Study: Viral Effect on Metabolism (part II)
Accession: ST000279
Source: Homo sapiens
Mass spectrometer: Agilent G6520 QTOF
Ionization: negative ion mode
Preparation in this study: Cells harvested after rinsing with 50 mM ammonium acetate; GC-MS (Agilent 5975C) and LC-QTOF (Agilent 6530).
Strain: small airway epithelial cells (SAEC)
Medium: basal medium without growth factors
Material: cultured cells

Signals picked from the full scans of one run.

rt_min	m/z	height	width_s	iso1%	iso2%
14.87	276.222	1.1e3	49	-	-
14.89	388.975	1.8e3	8	-	-
14.89	488.960	1.8e3	14	-	-
14.90	388.982	1.3e3	10	-	-
14.90	444.249	1.2e3	10	-	-
14.92	253.214	1.1e3	8	-	-
14.94	463.291	2.2e3	13	-	-
14.94	351.089	1.5e3	13	-	-
14.94	230.994	1.5e3	42	-	-
14.94	592.329	1.4e3	43	-	-
14.94	156.948	1.4e3	20	-	-
14.95	515.292	2.2e3	42	-	-
14.95	379.093	2.1e3	33	-	-
14.95	220.065	1.7e3	31	-	-
14.95	380.976	1.6e3	43	-	-
14.95	280.984	1.6e3	60	-	-
14.97	514.300	2.9e3	44	-	-
14.97	265.147	2.2e3	48	-	-
14.97	565.317	1.2e3	23	-	-
14.97	339.035	1.2e3	9	-	-
14.99	274.053	1.6e3	7	-	-
14.99	530.303	1.1e3	17	-	-
15.00	487.281	3.4e3	45	-	-
15.00	488.968	1.9e3	9	-	-
15.00	460.305	1.7e3	6	-	-
15.00	472.252	1.6e3	40	-	-
15.00	262.076	1.5e3	44	-	-
15.00	503.274	1.4e3	10	-	-
15.00	238.086	1.1e3	10	-	-
15.00	392.243	1.1e3	10	-	-
15.02	202.056	2.8e3	35	-	-
15.02	488.284	1.8e3	31	-	-
15.02	365.231	1.7e3	11	-	-
15.02	462.281	1.4e3	50	-	-
15.02	130.994	1.3e3	50	-	-
15.02	368.056	1.3e3	6	-	-
15.02	501.262	1.2e3	10	-	-
15.02	603.346	1.1e3	28	-	-
15.02	277.056	1.1e3	24	-	-
15.04	232.924	3.0e3	84	-	-
15.04	438.965	2.9e3	38	-	-
15.04	291.101	2.2e3	46	-	-
15.04	61.989	2.0e3	44	-	-
15.04	206.073	1.9e3	9	-	-
15.04	280.986	1.8e3	4	-	-
15.04	418.251	1.5e3	23	-	-
15.04	278.153	1.1e3	58	-	-
15.04	236.862	1.1e3	51	-	-
15.05	347.079	3.3e3	10	-	-
15.05	461.288	2.6e3	250	-	-
15.05	471.262	1.5e3	44	-	-
15.07	339.031	2.0e3	38	-	-
15.07	663.353	1.5e3	45	-	-
15.07	261.127	1.5e3	30	-	-
15.07	309.081	1.4e3	8	-	-
15.07	365.112	1.4e3	42	-	-
15.09	330.983	2.3e3	74	-	-
15.09	460.301	1.5e3	21	-	-
15.09	583.350	1.4e3	17	-	-
15.09	318.148	1.2e3	22	-	-
15.09	516.292	1.2e3	16	-	-
15.09	502.248	1.1e3	6	-	-
15.10	304.169	1.8e3	70	-	-
15.10	444.245	1.3e3	21	-	-
15.10	430.248	1.1e3	110	-	-
15.12	488.279	1.7e3	31	-	-
15.14	359.198	1.1e3	18	-	-
15.14	377.189	1.1e3	17	-	-
15.14	420.251	1.1e3	19	-	-
15.15	188.939	2.9e3	42	-	-
15.15	423.275	1.3e3	17	-	-
15.17	490.290	1.3e3	22	-	-
15.17	511.275	1.3e3	7	-	-
15.17	499.283	1.1e3	25	-	-
15.19	435.285	3.1e3	145	31	-
15.19	209.069	2.3e3	45	-	-
15.19	417.268	1.8e3	36	-	-
15.19	474.275	1.6e3	34	-	-
15.20	338.085	2.1e3	11	-	-
15.20	513.285	1.4e3	47	-	-
15.20	485.255	1.1e3	33	-	-
15.22	388.970	2.4e3	24	-	-
15.22	260.106	1.2e3	5	-	-
15.24	489.279	3.2e3	47	-	-
15.24	274.053	1.6e3	28	-	-
15.24	406.247	1.3e3	144	-	-
15.24	309.084	1.3e3	17	-	-
15.25	365.231	2.1e3	12	-	-
15.25	280.984	1.7e3	35	-	-
15.25	255.027	1.5e3	29	-	-
15.25	637.346	1.3e3	44	-	-
15.25	503.273	1.3e3	13	-	-
15.25	495.269	1.2e3	29	-	-
15.25	277.058	1.1e3	6	-	-
15.27	271.026	2.3e3	24	-	-
15.27	330.992	1.5e3	10	-	-
15.27	404.230	1.4e3	43	-	-
15.29	325.019	2.2e3	30	-	-
15.29	156.944	1.3e3	8	-	-
15.29	502.251	1.3e3	15	-	-
15.29	318.144	1.2e3	9	-	-
15.29	444.244	1.2e3	17	-	-
15.29	565.316	1.1e3	18	-	-
15.30	196.995	2.4e3	45	-	-
15.30	174.957	2.3e3	74	-	-
15.30	391.249	1.9e3	50	-	-
15.30	253.070	1.8e3	25	-	-
15.30	345.087	1.6e3	16	-	-
15.30	501.259	1.2e3	17	-	-
15.30	217.096	1.2e3	18	-	-
15.32	351.013	3.3e3	10	-	-
15.32	366.986	1.9e3	9	-	-
15.32	275.106	1.7e3	50	-	-
15.32	263.104	1.7e3	33	-	-
15.32	271.082	1.4e3	29	-	-
15.32	375.178	1.3e3	31	-	-
15.32	497.275	1.3e3	46	-	-
15.34	245.107	1.3e3	8	-	-
15.34	145.058	1.1e3	14	-	-
15.35	313.053	2.0e3	15	-	-
15.35	448.270	1.7e3	76	-	-
15.35	445.286	1.4e3	59	-	-
15.37	288.976	1.2e3	17	-	-
15.39	144.067	2.5e3	9	-	-
15.39	423.279	1.2e3	12	-	-
15.39	261.070	1.2e3	11	-	-
15.40	344.024	3.2e3	9	-	-
15.40	247.985	2.7e3	12	-	-
15.40	128.035	2.4e3	9	-	-
15.40	120.981	1.7e3	11	-	-
15.40	170.046	1.4e3	8	-	-
15.42	78.960	3.3e3	9	-	-
15.42	205.064	1.9e3	7	-	-
15.42	192.018	1.7e3	10	-	-
15.42	421.065	1.4e3	7	-	-
15.44	130.052	2.7e3	9	-	-
15.44	96.970	2.6e3	10	-	-
15.44	218.069	2.5e3	8	-	-
15.44	418.250	1.5e3	52	-	-
15.44	211.056	1.4e3	12	-	-
15.44	287.986	1.3e3	10	-	-
15.44	272.152	1.3e3	10	-	-
15.44	272.007	1.2e3	7	-	-
15.44	281.249	1.1e3	27	-	-
15.45	217.102	1.2e3	17	-	-
15.47	463.282	1.9e3	30	-	-
15.47	365.227	1.8e3	9	-	-
15.47	272.149	1.5e3	16	-	-
15.49	173.042	1.5e3	5	-	-
15.49	191.056	1.4e3	12	-	-
15.49	460.307	1.4e3	28	-	-
15.49	297.205	1.2e3	27	-	-
15.50	130.993	3.5e3	18	-	-
15.50	271.020	1.7e3	11	-	-
15.50	180.992	1.5e3	33	-	-
15.52	131.030	1.1e3	8	-	-
15.54	129.020	2.9e3	9	-	-
15.54	173.081	1.8e3	14	-	-
15.54	635.122	1.6e3	11	-	-
15.54	325.173	1.3e3	22	-	-
15.54	624.405	1.2e3	75	-	-
15.55	300.049	1.6e3	12	-	-
15.55	196.995	1.3e3	11	-	-
15.55	651.095	1.3e3	9	-	-
15.57	344.031	2.1e3	18	-	-
15.57	322.043	1.1e3	7	-	-
15.59	187.097	2.8e3	13	19	-
15.59	354.052	1.5e3	10	-	-
15.59	230.996	1.4e3	6	-	-
15.59	375.183	1.2e3	13	-	-
15.62	117.018	3.2e3	10	-	-
15.62	170.972	1.5e3	10	-	-
15.64	236.990	1.6e3	5	-	-
15.64	176.980	1.3e3	7	-	-
15.64	536.068	1.3e3	11	-	-
15.64	136.983	1.3e3	9	-	-
15.65	190.018	3.0e3	10	-	-
15.65	212.000	1.4e3	10	-	-
15.67	132.030	1.7e3	8	-	-
15.67	143.108	1.5e3	51	-	-
15.67	114.926	1.4e3	76	-	-
15.69	68.051	2.2e3	9	-	-
15.69	188.939	2.0e3	38	-	-
15.69	210.915	2.0e3	62	-	-
15.69	227.973	1.1e3	9	-	-
15.70	365.235	1.6e3	12	-	-
15.77	365.230	2.0e3	15	-	-
15.77	378.099	1.8e3	11	-	-
15.77	196.997	1.7e3	10	-	-
15.77	463.282	1.5e3	13	-	-
15.77	621.355	1.3e3	123	-	-
15.77	515.289	1.1e3	23	-	-
15.79	666.010	3.1e3	12	31	-
15.79	650.036	2.3e3	11	-	-
15.79	487.281	1.8e3	34	46	-
15.79	391.253	1.5e3	8	-	-
15.79	61.989	1.3e3	25	-	-
15.79	74.025	1.1e3	11	-	-
15.79	681.985	1.1e3	11	-	-
15.80	563.065	1.8e3	9	25	-
15.80	385.091	1.1e3	16	-	-
15.82	269.023	1.1e3	11	-	-
15.84	319.044	2.3e3	12	-	-
15.84	172.003	1.3e3	9	-	-
15.85	193.983	2.9e3	10	-	-
15.85	287.027	1.5e3	12	-	-
15.85	477.330	1.2e3	47	-	-
15.87	531.093	2.2e3	8	-	-
15.87	547.053	1.1e3	9	-	-
15.89	138.979	3.1e3	20	-	-
15.89	535.037	3.0e3	10	-	-
15.89	525.072	2.7e3	8	-	-
15.89	160.962	1.6e3	10	-	-
15.89	325.019	1.3e3	19	-	-
15.89	640.957	1.3e3	11	-	-
15.89	162.970	1.1e3	13	-	-
15.90	171.066	2.8e3	12	-	-
15.90	198.998	1.8e3	10	-	-
15.90	271.023	1.4e3	19	-	-
15.90	384.989	1.3e3	7	-	-
15.90	195.035	1.2e3	12	-	-
15.92	609.010	2.4e3	11	-	-
15.92	282.021	2.2e3	9	-	-
15.92	363.009	1.9e3	11	-	-
15.92	522.040	1.6e3	11	-	-
15.92	271.018	1.5e3	11	-	-
15.92	237.091	1.4e3	23	-	-
15.94	356.991	1.8e3	10	-	-
15.94	784.150	1.6e3	12	35	-
15.94	330.984	1.3e3	21	-	-
15.94	261.128	1.1e3	45	-	-
15.95	118.942	3.3e3	10	-	-
15.95	624.983	3.0e3	13	27	-
15.95	307.078	1.9e3	8	-	-
15.97	134.917	2.3e3	10	-	-
15.97	271.084	1.3e3	14	-	-
15.99	143.107	1.5e3	220	-	-
15.99	322.045	1.4e3	10	-	-
15.99	418.252	1.3e3	26	-	-
15.99	198.955	1.2e3	50	-	-
15.99	101.024	1.1e3	15	-	-
15.99	269.247	1.1e3	42	-	-
16.00	288.950	1.7e3	10	-	-
16.00	686.101	1.2e3	10	-	-
16.00	270.937	1.1e3	25	-	-
16.02	423.276	1.3e3	28	-	-
16.04	447.062	2.7e3	10	18	-
16.04	463.035	2.1e3	9	-	-
16.04	591.336	1.6e3	21	-	-
16.05	156.947	1.3e3	9	-	-
16.05	474.274	1.1e3	7	-	-
16.05	210.971	1.1e3	18	-	-
16.07	489.276	2.3e3	38	-	-
16.07	391.249	1.6e3	57	-	-
16.07	565.322	1.2e3	73	-	-
16.07	180.995	1.1e3	17	-	-
16.09	414.252	1.7e3	231	-	-
16.09	184.002	1.5e3	12	-	-
16.09	202.054	1.3e3	15	-	-
16.10	365.230	1.8e3	35	-	-
16.10	271.018	1.3e3	9	-	-
16.10	1034.992	1.2e3	101	-	-
16.10	490.288	1.1e3	12	-	-
16.14	463.293	2.0e3	21	-	-
16.14	176.982	1.3e3	55	-	-
16.15	271.082	1.2e3	36	-	-
16.17	364.237	1.6e3	127	-	-
16.17	230.992	1.5e3	31	-	-
16.17	275.101	1.4e3	8	-	-
16.19	624.406	1.3e3	34	-	-
16.20	323.028	3.3e3	10	18	-
16.20	368.037	3.3e3	11	-	-
16.22	384.010	2.2e3	11	-	-
16.25	338.065	1.5e3	10	-	-
16.25	474.283	1.3e3	56	-	-
16.29	192.905	1.1e3	7	-	-
16.32	369.002	2.6e3	8	-	-
16.34	242.967	2.5e3	13	-	-
16.34	226.993	1.9e3	14	-	-
16.35	143.012	3.4e3	13	10	-
16.35	308.941	1.3e3	14	-	-
16.39	258.927	1.8e3	17	-	-
16.39	180.992	1.2e3	22	-	-
16.40	209.067	1.5e3	11	-	-
16.40	583.352	1.2e3	6	-	-
16.40	475.294	1.2e3	12	-	-
16.45	419.264	1.1e3	8	-	-
16.47	419.272	1.3e3	35	-	-
16.47	583.342	1.2e3	6	-	-
16.47	281.248	1.2e3	44	-	-
16.49	418.247	1.1e3	16	-	-
16.50	188.938	2.0e3	27	-	-
16.52	192.903	1.6e3	24	-	-
16.52	626.041	1.3e3	12	-	-
16.52	255.029	1.3e3	8	-	-
16.55	423.276	1.7e3	47	29	23
16.55	475.301	1.6e3	52	-	-
16.55	624.410	1.3e3	5	-	-
16.59	375.179	1.5e3	95	-	-
16.60	271.018	1.2e3	19	-	-
16.62	489.278	2.0e3	10	-	-
16.62	156.952	1.4e3	13	-	-
16.64	624.402	1.1e3	13	-	-
16.65	255.026	1.3e3	18	-	-
16.67	171.139	2.0e3	359	-	-
16.67	391.251	1.5e3	39	-	-
16.67	490.302	1.2e3	12	-	-
16.67	409.274	1.2e3	8	-	-
16.69	505.264	1.1e3	21	-	-
16.70	463.290	2.1e3	22	26	-
16.72	78.960	2.1e3	15	-	-
16.72	234.917	1.2e3	14	-	-
16.74	291.031	1.7e3	18	-	-
16.74	423.273	1.5e3	13	27	-
16.77	307.076	1.3e3	33	-	-
16.79	531.273	1.6e3	29	-	-
16.79	477.329	1.2e3	40	-	-
16.79	237.090	1.1e3	9	-	-
16.80	156.950	1.4e3	17	-	-
16.82	118.952	1.2e3	20	-	-
16.82	474.286	1.2e3	12	-	-
16.82	137.025	1.2e3	10	-	-
16.84	655.108	1.7e3	11	-	-
16.84	156.948	1.5e3	15	-	-
16.84	583.352	1.2e3	10	-	-
16.84	533.256	1.1e3	19	-	-
16.85	317.058	3.2e3	11	-	-
16.85	671.079	2.0e3	13	30	-
16.85	230.992	1.1e3	10	-	-
16.87	181.009	2.0e3	11	-	-
16.89	237.092	1.3e3	29	-	-
16.94	241.217	1.2e3	26	-	-
16.97	463.282	1.6e3	12	-	-
16.97	475.301	1.1e3	9	-	-
16.99	194.940	2.4e3	134	-	-
16.99	475.295	1.3e3	22	-	-
16.99	474.278	1.3e3	7	-	-
17.00	271.023	1.2e3	8	-	-
17.00	176.983	1.1e3	17	-	-
17.04	275.106	1.3e3	58	-	-
17.04	336.897	1.2e3	44	-	-
17.04	419.271	1.1e3	18	-	-
17.05	276.222	1.9e3	126	-	-
17.05	365.229	1.9e3	35	-	-
17.07	489.274	2.2e3	25	-	-
17.07	271.081	1.3e3	45	-	-
17.09	495.277	1.2e3	74	-	-
17.10	463.286	2.1e3	46	-	-
17.10	209.069	2.0e3	145	-	-
17.10	291.099	1.1e3	38	-	-
17.12	362.050	3.0e3	12	-	-
17.12	176.981	1.2e3	34	-	-
17.14	253.071	1.7e3	95	-	-
17.14	237.090	1.3e3	56	-	-
17.14	205.053	1.3e3	76	-	-
17.14	592.329	1.2e3	105	-	-
17.14	445.287	1.2e3	8	-	-
17.14	278.154	1.1e3	102	-	-
17.15	611.151	1.4e3	9	-	-
17.15	419.266	1.2e3	21	-	-
17.17	489.282	2.2e3	13	-	-
17.17	325.017	1.2e3	11	-	-
17.19	180.996	1.3e3	44	-	-
17.20	186.996	1.6e3	7	-	-
17.20	583.343	1.6e3	53	-	-
17.20	304.172	1.2e3	10	-	-
17.20	292.892	1.2e3	23	-	-
17.20	215.036	1.1e3	32	-	-
17.22	624.407	1.4e3	163	-	-
17.22	194.906	1.4e3	11	-	-
17.24	261.072	1.4e3	11	-	-
17.25	194.936	2.8e3	11	-	-
17.25	391.247	1.6e3	11	-	-
17.27	271.020	1.4e3	24	-	-
17.27	269.042	1.4e3	15	-	-
17.27	417.274	1.2e3	8	-	-
17.27	229.044	1.2e3	14	-	-
17.27	262.073	1.1e3	34	-	-
17.27	116.928	1.1e3	16	-	-
17.29	957.969	2.3e3	4	-	-
17.29	881.026	2.1e3	10	-	-
17.29	423.277	1.6e3	68	-	-
17.29	275.102	1.5e3	16	-	-
17.29	241.216	1.5e3	12	-	-
17.29	1062.019	1.3e3	160	-	-
17.29	418.251	1.1e3	45	-	-
17.29	605.998	1.1e3	135	-	-
17.29	328.057	1.1e3	29	-	-
17.30	188.939	2.2e3	79	-	-
17.32	375.179	1.4e3	94	-	-
17.32	230.997	1.1e3	7	-	-
17.34	292.889	1.3e3	13	-	-
17.35	473.282	3.2e3	233	-	-
17.35	487.281	2.0e3	167	-	-
17.35	202.054	1.7e3	152	-	-
17.37	303.083	2.0e3	11	-	-
17.37	281.248	1.5e3	18	-	-
17.37	445.278	1.2e3	12	-	-
17.37	624.412	1.2e3	7	-	-
17.39	489.277	2.2e3	22	-	-
